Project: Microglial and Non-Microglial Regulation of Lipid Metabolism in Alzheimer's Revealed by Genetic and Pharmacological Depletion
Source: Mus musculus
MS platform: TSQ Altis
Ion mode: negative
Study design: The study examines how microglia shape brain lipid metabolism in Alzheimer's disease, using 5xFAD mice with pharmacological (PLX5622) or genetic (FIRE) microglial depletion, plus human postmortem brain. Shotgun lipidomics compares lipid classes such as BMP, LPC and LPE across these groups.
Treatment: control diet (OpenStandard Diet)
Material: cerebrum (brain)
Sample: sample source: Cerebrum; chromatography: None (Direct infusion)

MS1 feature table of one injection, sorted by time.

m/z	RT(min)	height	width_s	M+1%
663.3	0.19	5.2e4	5	-
725.8	0.19	5.1e4	8	-
924.3	0.19	4.3e4	3	-
915.3	0.19	3.1e4	4	-
629.3	0.20	8.7e4	6	-
685.6	0.20	8.6e4	14	-
971.7	0.20	8.5e4	3	-
851.6	0.20	8.5e4	16	-
826.4	0.20	7.6e4	4	-
699.5	0.20	6.8e4	9	-
874.3	0.20	6.2e4	3	-
648.1	0.20	5.7e4	6	-
954.7	0.20	5.2e4	6	-
939.7	0.20	4.5e4	12	-
574.9	0.21	1.2e5	5	-
677.6	0.21	9.4e4	4	-
645.3	0.21	9.4e4	9	-
623.4	0.21	8.6e4	5	-
667.3	0.21	8.2e4	3	-
737.1	0.21	7.4e4	6	-
640.5	0.21	7.2e4	11	-
966.2	0.21	6.5e4	3	-
942.6	0.21	5.9e4	9	-
940.7	0.21	5.5e4	9	-
608.0	0.21	5.5e4	5	-
510.2	0.21	5.0e4	8	-
899.1	0.21	4.7e4	2	-
712.3	0.22	1.1e5	4	-
641.8	0.22	1.0e5	8	59
676.4	0.22	9.6e4	6	-
781.8	0.22	9.5e4	2	-
760.7	0.22	9.0e4	4	-
772.1	0.22	8.5e4	4	-
656.6	0.22	8.4e4	6	-
596.9	0.22	8.3e4	5	-
831.3	0.22	8.1e4	3	-
799.6	0.22	6.8e4	9	-
618.5	0.22	6.7e4	7	-
634.6	0.22	6.7e4	10	-
925.9	0.22	4.2e4	9	-
947.0	0.22	4.2e4	3	-
644.6	0.23	1.1e5	15	-
887.7	0.23	1.0e5	2	-
815.3	0.23	9.3e4	6	-
699.0	0.23	9.0e4	6	-
741.4	0.23	8.2e4	4	-
611.5	0.23	8.2e4	5	-
931.1	0.23	8.1e4	3	-
892.9	0.23	7.7e4	3	-
645.7	0.23	7.5e4	5	-
668.8	0.23	7.0e4	6	-
921.2	0.23	5.7e4	6	-
925.4	0.23	5.5e4	7	-
937.2	0.23	4.1e4	6	-
970.0	0.23	4.0e4	9	-
949.3	0.23	3.6e4	6	-
933.4	0.23	2.7e4	4	-
946.0	0.23	2.4e4	4	-
720.2	0.23	1.0e5	8	-
574.0	0.23	8.1e4	4	-
633.7	0.23	7.7e4	10	-
943.4	0.23	7.6e4	4	58
691.8	0.23	7.2e4	7	-
704.8	0.23	6.6e4	8	-
973.3	0.23	6.4e4	2	-
871.3	0.23	5.6e4	6	-
932.8	0.23	5.4e4	10	-
971.0	0.23	4.4e4	8	-
997.1	0.23	3.7e4	6	-
875.2	0.23	3.1e4	2	-
745.7	0.24	1.1e5	4	-
711.2	0.24	8.4e4	6	-
510.7	0.24	8.1e4	6	-
631.4	0.24	7.4e4	5	-
721.9	0.24	7.0e4	10	-
904.4	0.24	6.9e4	5	-
938.4	0.24	6.8e4	7	-
584.0	0.24	6.2e4	5	-
903.7	0.24	5.8e4	3	-
911.7	0.24	5.5e4	3	-
575.7	0.25	1.4e5	6	-
877.7	0.25	1.2e5	3	-
764.2	0.25	1.2e5	4	-
837.6	0.25	1.1e5	12	-
658.8	0.25	1.1e5	3	-
683.1	0.25	1.0e5	3	-
717.5	0.25	1.0e5	6	-
609.7	0.25	8.2e4	6	-
656.9	0.25	8.1e4	6	-
755.5	0.25	7.8e4	5	-
577.4	0.25	7.4e4	3	-
620.2	0.25	6.3e4	5	-
917.6	0.25	5.9e4	3	-
524.8	0.26	1.2e5	11	-
554.6	0.26	1.1e5	7	-
750.0	0.26	1.1e5	5	-
500.4	0.26	1.0e5	6	-
803.5	0.26	8.7e4	9	-
690.5	0.26	8.3e4	11	-
931.7	0.26	7.3e4	4	-
866.8	0.26	7.2e4	6	-
696.9	0.26	7.0e4	14	-
599.9	0.26	6.5e4	4	-
958.6	0.26	5.9e4	8	-
961.9	0.26	5.3e4	7	-
614.5	0.27	1.0e5	4	-
613.5	0.27	8.2e4	4	-
505.4	0.27	7.9e4	6	-
665.4	0.27	7.3e4	11	-
813.0	0.27	7.0e4	3	-
935.2	0.27	5.9e4	3	-
995.4	0.27	5.0e4	3	-
531.3	0.27	4.7e4	4	-
960.9	0.27	4.5e4	6	-
662.7	0.28	1.2e5	5	-
773.3	0.28	1.1e5	2	-
656.1	0.28	1.1e5	7	-
714.5	0.28	9.4e4	6	73
865.1	0.28	9.1e4	4	-
733.1	0.28	8.8e4	11	-
701.1	0.28	7.5e4	3	-
944.1	0.28	6.8e4	3	-
950.6	0.28	6.7e4	6	-
980.5	0.28	6.4e4	6	-
930.7	0.28	5.5e4	6	-
872.1	0.28	4.9e4	6	-
941.9	0.28	4.3e4	4	-
909.7	0.28	4.2e4	9	-
578.7	0.28	1.3e5	7	-
637.3	0.28	1.1e5	14	-
739.3	0.28	1.0e5	8	-
816.2	0.28	9.3e4	6	-
809.3	0.28	8.4e4	5	-
626.5	0.28	8.2e4	7	-
654.6	0.28	8.2e4	5	-
802.5	0.28	8.1e4	3	-
982.0	0.28	7.3e4	5	-
697.5	0.28	7.0e4	11	-
696.4	0.28	6.8e4	13	-
912.9	0.28	6.7e4	6	-
992.4	0.28	6.6e4	4	54
923.5	0.28	5.6e4	6	-
957.0	0.28	3.7e4	4	-
949.5	0.28	3.2e4	3	-
844.4	0.29	1.2e5	5	-
642.9	0.29	1.0e5	5	-
682.3	0.29	8.9e4	11	-
705.9	0.29	8.8e4	8	-
737.7	0.29	7.4e4	6	-
511.0	0.29	7.3e4	7	-
717.9	0.29	7.3e4	9	-
966.7	0.29	7.0e4	10	-
607.1	0.29	6.2e4	5	-
996.3	0.29	6.2e4	8	-
740.0	0.29	5.4e4	12	-
976.2	0.29	5.4e4	4	72
989.8	0.29	4.5e4	4	-
975.2	0.29	4.2e4	5	-
590.0	0.30	8.7e4	9	-
800.5	0.30	8.5e4	6	-
507.4	0.30	8.0e4	3	-
620.7	0.30	7.4e4	4	-
722.3	0.30	7.3e4	4	-
855.7	0.30	7.1e4	7	-
608.3	0.30	6.8e4	4	-
785.4	0.30	6.8e4	5	-
869.4	0.30	6.4e4	13	-
999.4	0.30	4.6e4	4	-
897.2	0.30	4.4e4	3	-
987.3	0.30	3.8e4	5	-
989.4	0.30	3.6e4	9	-
782.5	0.31	8.7e4	3	-
615.0	0.31	8.6e4	8	-
612.0	0.31	8.6e4	4	-
624.8	0.31	8.4e4	5	-
743.4	0.31	8.4e4	8	-
671.9	0.31	8.3e4	10	-
755.8	0.31	8.0e4	5	-
618.7	0.31	7.8e4	4	-
830.8	0.31	7.4e4	7	-
666.9	0.31	7.1e4	5	-
910.9	0.31	6.9e4	3	-
610.3	0.31	6.7e4	3	-
969.4	0.31	6.0e4	6	-
951.3	0.31	5.7e4	6	-
678.0	0.32	1.4e5	9	-
748.8	0.32	1.3e5	4	-
656.7	0.32	1.3e5	4	-
651.9	0.32	9.3e4	5	-
648.2	0.32	8.1e4	4	-
646.4	0.32	8.1e4	6	-
967.1	0.32	7.7e4	10	60
923.0	0.32	7.4e4	4	-
946.6	0.32	7.3e4	7	-
783.9	0.32	6.9e4	8	-
877.2	0.32	6.4e4	4	-
972.6	0.32	6.1e4	6	78
913.9	0.32	5.4e4	6	-
957.9	0.32	4.9e4	2	-
931.0	0.32	4.4e4	4	-
840.4	0.33	1.1e5	9	-
780.1	0.33	9.7e4	2	-
636.7	0.33	9.2e4	10	-
945.1	0.33	6.9e4	3	-
978.4	0.33	6.7e4	2	-
901.8	0.33	6.2e4	9	-
901.3	0.33	5.6e4	9	-
931.5	0.33	3.5e4	4	-
762.2	0.33	1.5e5	4	70
758.6	0.33	1.3e5	3	-
819.6	0.33	8.8e4	4	-
675.8	0.33	8.2e4	12	-
938.6	0.33	7.3e4	7	-
660.1	0.33	7.2e4	3	-
914.5	0.33	6.2e4	4	-
959.6	0.33	5.9e4	4	-
714.0	0.33	4.4e4	4	-
956.1	0.33	4.1e4	9	-
599.7	0.34	1.4e5	3	-
641.6	0.34	1.3e5	4	62
680.7	0.34	1.3e5	3	-
657.3	0.34	1.1e5	7	-
802.9	0.34	7.7e4	5	-
986.2	0.34	7.4e4	4	-
640.9	0.34	7.4e4	4	-
858.3	0.34	7.2e4	4	-
647.8	0.34	7.1e4	6	-
609.2	0.34	6.7e4	3	-
662.2	0.34	6.7e4	8	-
959.0	0.34	4.9e4	6	-
929.0	0.34	3.7e4	5	-
682.7	0.35	1.2e5	4	-
721.8	0.35	9.8e4	7	-
697.9	0.35	9.0e4	6	-
667.6	0.35	8.9e4	6	-
653.5	0.35	8.2e4	8	-
617.6	0.35	8.2e4	9	-
650.8	0.35	8.2e4	12	-
947.1	0.35	5.8e4	8	-
972.1	0.35	5.1e4	7	97
928.1	0.35	3.2e4	5	-
736.9	0.36	1.2e5	3	-
612.9	0.36	1.1e5	11	-
700.7	0.36	1.1e5	4	-
719.7	0.36	9.7e4	12	-
920.7	0.36	9.7e4	9	-
760.1	0.36	9.7e4	8	-
624.6	0.36	9.5e4	10	-
866.7	0.36	9.4e4	6	-
622.1	0.36	9.3e4	5	-
896.7	0.36	8.2e4	12	-
616.0	0.36	7.9e4	7	-
620.4	0.36	7.9e4	3	-
690.9	0.36	7.8e4	4	-
999.3	0.36	6.5e4	3	-
928.7	0.36	6.3e4	3	-
507.5	0.36	6.0e4	5	-
984.2	0.36	4.3e4	3	-
828.7	0.37	1.1e5	3	-
785.7	0.37	9.9e4	6	-
981.5	0.37	7.1e4	6	-
942.4	0.37	6.8e4	6	-
855.5	0.37	6.7e4	4	-
995.1	0.37	5.1e4	6	-
685.3	0.38	1.1e5	5	-
582.2	0.38	1.1e5	6	-
677.4	0.38	1.0e5	8	-
674.3	0.38	9.7e4	10	-
821.1	0.38	9.4e4	6	-
871.4	0.38	9.3e4	3	-
596.6	0.38	9.1e4	11	-
593.8	0.38	8.8e4	7	-
841.2	0.38	8.1e4	7	-
923.9	0.38	7.6e4	9	-
936.3	0.38	7.3e4	2	-
997.7	0.38	6.1e4	2	-
994.6	0.38	6.0e4	10	-
723.9	0.38	1.3e5	5	-
701.5	0.38	1.1e5	14	-
770.1	0.38	1.1e5	5	-
815.1	0.38	1.1e5	10	-
694.5	0.38	1.1e5	13	-
848.1	0.38	9.0e4	5	-
894.7	0.38	8.7e4	3	-
698.9	0.38	8.3e4	6	-
969.0	0.38	8.1e4	5	-
713.2	0.38	7.9e4	5	-
963.5	0.38	7.2e4	8	-
665.2	0.38	6.6e4	6	-
670.4	0.38	6.4e4	5	-
716.0	0.39	9.0e4	3	-
729.3	0.39	9.0e4	5	-
616.8	0.39	8.5e4	10	-
652.1	0.39	7.9e4	5	-
798.3	0.39	7.9e4	4	-
511.9	0.39	7.1e4	7	-
991.5	0.39	5.9e4	6	-
974.0	0.39	4.9e4	5	-
673.4	0.40	9.8e4	6	-
881.5	0.40	9.0e4	5	-
911.0	0.40	8.7e4	5	-
585.4	0.40	8.7e4	2	-
697.3	0.40	8.3e4	5	-
829.4	0.40	6.4e4	12	-
531.5	0.40	5.5e4	5	-
751.7	0.41	1.4e5	7	-
986.7	0.41	1.3e5	6	-
765.4	0.41	1.1e5	4	-
730.7	0.41	1.1e5	16	-
740.0	0.41	9.9e4	8	-
976.6	0.41	9.8e4	3	-
932.6	0.41	7.3e4	7	-
984.6	0.41	6.3e4	5	-
509.7	0.41	6.3e4	7	-
807.4	0.42	1.3e5	10	-
944.3	0.42	1.0e5	6	-
941.6	0.42	8.0e4	5	-
898.3	0.42	7.5e4	12	-
852.0	0.42	7.3e4	5	-
969.9	0.42	6.4e4	8	-
925.2	0.42	5.7e4	4	-
648.7	0.43	1.1e5	5	-
703.6	0.43	1.1e5	5	-
671.6	0.43	1.1e5	6	-
786.3	0.43	1.0e5	5	-
859.6	0.43	9.4e4	5	-
652.9	0.43	8.8e4	5	-
967.7	0.43	8.6e4	17	-
677.2	0.43	7.7e4	4	-
615.1	0.43	7.0e4	6	-
905.6	0.43	6.6e4	5	-
742.5	0.43	1.6e5	8	-
657.8	0.43	1.4e5	3	-
515.7	0.43	1.3e5	6	-
862.1	0.43	1.1e5	4	-
646.9	0.43	1.0e5	10	-
650.3	0.43	9.8e4	16	-
856.0	0.43	9.8e4	7	-
626.8	0.43	9.1e4	5	-
851.2	0.43	7.8e4	5	-
966.8	0.43	7.6e4	4	-
960.6	0.43	5.7e4	9	-
971.8	0.43	5.1e4	3	-
754.4	0.44	1.2e5	4	-
667.1	0.44	8.4e4	7	-
987.5	0.44	6.9e4	6	-
662.8	0.45	1.1e5	9	-
899.4	0.45	9.5e4	7	-
783.2	0.45	8.8e4	10	-
877.6	0.45	7.4e4	7	-
948.1	0.45	7.3e4	2	-
599.1	0.46	1.1e5	2	-
652.5	0.46	8.6e4	8	-
908.6	0.46	7.9e4	14	-
591.4	0.47	9.3e4	10	-
957.9	0.47	5.5e4	3	-
620.9	0.48	1.1e5	3	-
